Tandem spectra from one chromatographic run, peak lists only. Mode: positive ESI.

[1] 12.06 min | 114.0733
(55.0545) 3
(55.9346) 1
(58.0654) 1
(60.0446) 1
(62.9900) 1
(68.0495) 4
(69.0700) 2
(71.0292) 21
(72.0444) 2
(72.0808) 15
(72.9371) 87
(73.0468) 24
(79.0207) 1
(80.0343) 10
(81.0003) 2
(86.0601) 2
(86.0711) 5
(90.9477) 55
(91.0011) 5
(91.0573) 100
(92.0527) 1
(93.0367) 2
(95.0152) 1
(104.0818) 2
(108.9583) 14

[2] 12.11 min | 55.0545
(51.0233) 1
(53.0025) 19
(53.0389) 38
(55.0545) 100

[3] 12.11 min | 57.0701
(53.0026) 100

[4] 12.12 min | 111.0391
(55.0182) 3
(55.0545) 4
(56.9649) 2
(57.9351) 3
(68.0497) 2
(69.0700) 4
(70.0651) 10
(75.9594) 2
(75.9722) 2
(77.0126) 2
(78.9990) 2
(83.0494) 4
(83.0604) 3
(86.0181) 3
(88.0042) 59
(92.0803) 4
(97.0095) 100
(106.0149) 14
(109.0277) 3

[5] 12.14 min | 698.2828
(60.0810) 1
(86.0963) 5
(104.1069) 38
(124.9996) 1
(184.0733) 100
(236.2439) 1
(240.0999) 1
(258.1099) 4
(386.4336) 1
(429.4857) 1
(447.2339) 6
(571.2255) 5
(630.2958) 2
(644.2908) 1
(662.3010) 3
(680.2709) 2
(698.2844) 17

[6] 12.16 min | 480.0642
(71.0419) 3
(74.0197) 3
(100.9543) 3
(145.0497) 4
(160.0371) 7
(176.0321) 33
(184.0732) 4
(190.0477) 13
(191.0551) 52
(209.0651) 3
(228.2097) 3
(238.0137) 22
(265.0391) 27
(311.9984) 100
(312.0350) 3
(334.0993) 63
(416.1029) 5
(423.0183) 3
(480.0653) 35

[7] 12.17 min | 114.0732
(55.0545) 3
(58.0654) 2
(62.0240) 2
(62.9899) 1
(68.0496) 3
(71.0292) 26
(71.9402) 1
(72.0442) 1
(72.0808) 15
(72.9371) 89
(73.0468) 25
(79.0211) 2
(80.0344) 10
(81.0002) 1
(86.0601) 3
(86.0712) 3
(90.9476) 56
(91.0011) 3
(91.0573) 100
(92.0523) 2
(92.0801) 3
(93.0363) 3
(97.0842) 2
(100.0062) 1
(100.0123) 1
(100.0247) 1
(108.9582) 15
(109.0681) 1

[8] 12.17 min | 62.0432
(52.6946) 4
(62.0432) 100

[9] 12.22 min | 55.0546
(51.0232) 3
(53.0026) 19
(53.0389) 41
(55.0546) 100

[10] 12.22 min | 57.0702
(53.0026) 100

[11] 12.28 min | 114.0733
(55.0546) 3
(55.9345) 1
(58.0653) 1
(68.0496) 3
(69.0700) 1
(70.0653) 2
(71.0291) 17
(71.9404) 1
(72.0444) 1
(72.0808) 14
(72.9371) 81
(73.0468) 22
(73.0648) 3
(75.0262) 2
(79.0209) 2
(80.0344) 10
(80.9997) 1
(86.0600) 4
(86.0712) 4
(90.9477) 56
(91.0012) 4
(91.0573) 100
(92.0525) 2
(93.0367) 3
(95.0163) 1
(108.9583) 17
(109.0680) 1

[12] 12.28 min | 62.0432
(51.1057) 4
(53.7922) 4
(53.9429) 4
(54.4304) 5
(59.5213) 6
(62.0433) 100

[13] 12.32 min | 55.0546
(51.0234) 2
(51.6925) 1
(52.4130) 1
(53.0026) 21
(53.0390) 39
(55.0546) 100

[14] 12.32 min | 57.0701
(53.0026) 100

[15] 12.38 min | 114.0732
(55.0546) 2
(58.0653) 2
(60.0446) 2
(62.0238) 1
(62.9897) 1
(68.0496) 4
(69.0700) 4
(70.0655) 1
(71.0292) 16
(72.0807) 16
(72.9371) 83
(73.0468) 21
(73.0648) 5
(79.0210) 2
(80.0343) 11
(86.0601) 2
(86.0712) 5
(90.9477) 58
(91.0010) 5
(91.0573) 100
(92.0526) 1
(92.0783) 3
(93.0367) 3
(100.0063) 1
(108.9582) 13

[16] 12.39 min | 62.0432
(50.5304) 4
(59.5213) 6
(62.0432) 100

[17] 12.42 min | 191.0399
(53.9723) 2
(144.0705) 9
(145.1009) 3
(150.0259) 3
(153.0663) 37
(154.0742) 94
(162.0417) 4
(167.9764) 5
(172.9657) 2
(191.0399) 100

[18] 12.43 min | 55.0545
(51.0234) 2
(53.0025) 17
(53.0389) 40
(55.0545) 100

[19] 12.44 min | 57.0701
(53.0026) 100

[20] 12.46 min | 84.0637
(56.0497) 100

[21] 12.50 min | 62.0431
(62.0369) 75
(62.0432) 100

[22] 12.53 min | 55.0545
(51.0233) 1
(53.0025) 19
(53.0389) 39
(55.0545) 100

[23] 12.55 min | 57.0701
(53.0025) 100

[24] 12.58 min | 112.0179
(55.9346) 6
(66.9466) 4
(68.0493) 5
(70.9417) 23
(70.9580) 27
(79.9965) 6
(86.0644) 4
(88.9524) 17
(88.9683) 15
(89.0018) 100
(97.0093) 13
(98.0072) 97
(107.0013) 7
(107.0123) 11
(110.0253) 7

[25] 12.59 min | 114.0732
(55.0545) 2
(55.9347) 1
(68.0498) 3
(69.0699) 3
(71.0291) 20
(71.9403) 1
(72.0443) 1
(72.0808) 15
(72.9371) 87
(73.0468) 24
(79.0213) 1
(80.0343) 8
(81.0002) 2
(86.0600) 3
(86.0712) 4
(90.9476) 51
(91.0006) 2
(91.0573) 100
(92.0529) 2
(93.0366) 2
(97.0845) 1
(100.0055) 1
(104.0815) 1
(108.9582) 16
(109.0679) 2

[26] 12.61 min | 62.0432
(57.5204) 4
(62.0433) 100

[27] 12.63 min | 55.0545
(51.0233) 2
(53.0025) 21
(53.0389) 40
(55.0545) 100

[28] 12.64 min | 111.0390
(55.0182) 1
(55.0546) 4
(57.9351) 3
(58.9403) 1
(69.0698) 4
(70.0652) 5
(78.9988) 2
(83.0490) 3
(88.0042) 60
(92.0786) 2
(97.0095) 100
(103.0102) 2
(106.0148) 22
(109.0275) 6

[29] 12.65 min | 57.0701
(53.0025) 100

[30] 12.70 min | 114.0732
(55.0545) 4
(68.0496) 3
(69.0701) 3
(71.0291) 29
(72.0313) 1
(72.0445) 1
(72.0808) 14
(72.9371) 86
(73.0468) 24
(79.0210) 3
(80.0344) 15
(81.0002) 1
(86.0600) 4
(86.0713) 4
(89.0403) 1
(90.9476) 54
(91.0010) 4
(91.0573) 100
(92.0524) 4
(93.0367) 2
(96.0809) 1
(97.0840) 1
(104.1157) 1
(108.9582) 12

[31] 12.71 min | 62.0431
(50.6089) 4
(58.2173) 4
(59.5215) 6
(62.0432) 100

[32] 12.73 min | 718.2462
(86.0965) 4
(104.1069) 14
(124.9994) 2
(184.0733) 100
(185.0768) 2
(258.1096) 1
(718.2454) 10

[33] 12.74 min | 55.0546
(51.0233) 2
(51.9152) 1
(53.0025) 19
(53.0390) 39
(55.0546) 100

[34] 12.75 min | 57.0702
(53.0026) 100

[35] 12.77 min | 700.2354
(56.0828) 2
(60.0811) 2
(70.0651) 2
(71.0727) 2
(85.0468) 2
(86.0964) 31
(104.1070) 35
(124.9996) 6
(129.9677) 2
(161.8779) 3
(181.0263) 5
(184.0733) 100
(185.0767) 3
(240.0986) 6
(348.1619) 2
(590.3019) 4
(592.4319) 3
(600.1547) 2
(615.6300) 3
(626.1930) 4
(626.2841) 5
(628.2824) 3
(662.2606) 7
(664.2591) 16
(700.2352) 98

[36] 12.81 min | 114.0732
(55.0546) 2
(58.0654) 2
(68.0495) 4
(69.0699) 3
(70.0649) 1
(71.0291) 18
(72.0808) 16
(72.9371) 78
(73.0468) 23
(79.0212) 2
(80.0343) 15
(81.0004) 1
(86.0600) 3
(86.0711) 4
(90.9477) 44
(91.0010) 5
(91.0573) 100
(92.0525) 2
(92.0772) 1
(93.0367) 2
(96.0805) 1
(100.0058) 2
(108.9581) 12
(109.0679) 1

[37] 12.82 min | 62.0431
(50.1778) 4
(50.6731) 3
(52.8909) 4
(54.7296) 4
(57.4333) 4
(59.5215) 5
(62.0432) 100

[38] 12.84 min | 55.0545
(51.0233) 2
(53.0026) 22
(53.0389) 38
(55.0546) 100

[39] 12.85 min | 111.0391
(55.0184) 1
(55.0545) 4
(57.9350) 3
(69.0698) 2
(70.0653) 3
(70.9935) 1
(74.9376) 1
(77.0126) 2
(78.9985) 2
(83.0490) 1
(86.0183) 3
(87.0039) 2
(88.0042) 61
(97.0096) 100
(100.0309) 2
(106.0148) 13
(109.0278) 6

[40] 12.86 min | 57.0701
(53.0026) 100

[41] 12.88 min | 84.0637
(50.8763) 13
(54.8389) 14
(56.0498) 100

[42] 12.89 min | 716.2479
(86.0963) 3
(104.1069) 19
(184.0732) 100
(258.1114) 1
(716.2485) 12

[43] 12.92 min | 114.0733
(55.0546) 3
(68.0496) 4
(69.0702) 3
(71.0291) 27
(72.0443) 1
(72.0808) 14
(72.9371) 80
(73.0467) 23
(75.0258) 1
(79.0212) 2
(80.0343) 12
(86.0600) 3
(86.0712) 5
(90.9476) 55
(91.0010) 4
(91.0573) 100
(92.0527) 2
(93.0367) 2
(94.1071) 1
(96.0807) 1
(100.0057) 1
(104.0821) 1
(108.9582) 14
(109.0686) 1

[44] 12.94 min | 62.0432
(50.1195) 4
(59.5213) 5
(62.0432) 100

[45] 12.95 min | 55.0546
(51.0233) 2
(53.0026) 17
(53.0389) 41
(55.0545) 100

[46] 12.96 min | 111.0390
(55.0546) 4
(57.9350) 3
(65.0390) 1
(69.0699) 2
(70.0652) 3
(78.9987) 3
(83.0491) 3
(83.0603) 3
(88.0042) 80
(92.0798) 2
(97.0095) 100
(103.1431) 1
(106.0147) 9
(109.0276) 5

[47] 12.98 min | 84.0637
(56.0497) 100
(75.0084) 14

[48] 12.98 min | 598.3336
(50.9749) 1
(58.0259) 1
(86.0963) 4
(92.0783) 2
(104.1070) 52
(140.8441) 1
(184.0733) 100
(408.1720) 2
(457.2035) 1
(555.2291) 2
(568.0311) 2
(580.3206) 5
(598.3364) 30

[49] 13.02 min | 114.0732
(55.0545) 3
(55.9346) 1
(58.0654) 1
(61.0106) 2
(62.9901) 1
(68.0496) 4
(69.0699) 3
(71.0291) 13
(71.9401) 2
(72.0443) 2
(72.0808) 13
(72.9371) 100
(73.0467) 20
(73.0647) 3
(75.0258) 2
(79.0209) 2
(80.0343) 9
(81.0002) 2
(86.0600) 2
(86.0712) 4
(90.9476) 61
(91.0009) 1
(91.0573) 94
(93.0368) 1
(96.9953) 1
(100.0060) 3
(104.0817) 1
(108.9582) 14

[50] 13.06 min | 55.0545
(51.0233) 2
(53.0025) 22
(53.0389) 37
(55.0545) 100

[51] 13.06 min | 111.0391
(55.0179) 1
(55.0545) 3
(57.9350) 2
(67.0544) 1
(69.0332) 1
(69.0700) 2
(70.0652) 2
(78.9985) 3
(83.0492) 2
(83.0603) 1
(88.0042) 87
(97.0095) 100
(106.0146) 13
(109.0278) 6

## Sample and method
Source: Homo sapiens
Material: plasma
Method: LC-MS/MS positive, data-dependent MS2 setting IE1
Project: Metabolomic Profiling of Biological Reference Materials using a Multi-Platform High Resolution Mass Spectrometric Approach
Keywords: Metabolomics, Biofluid
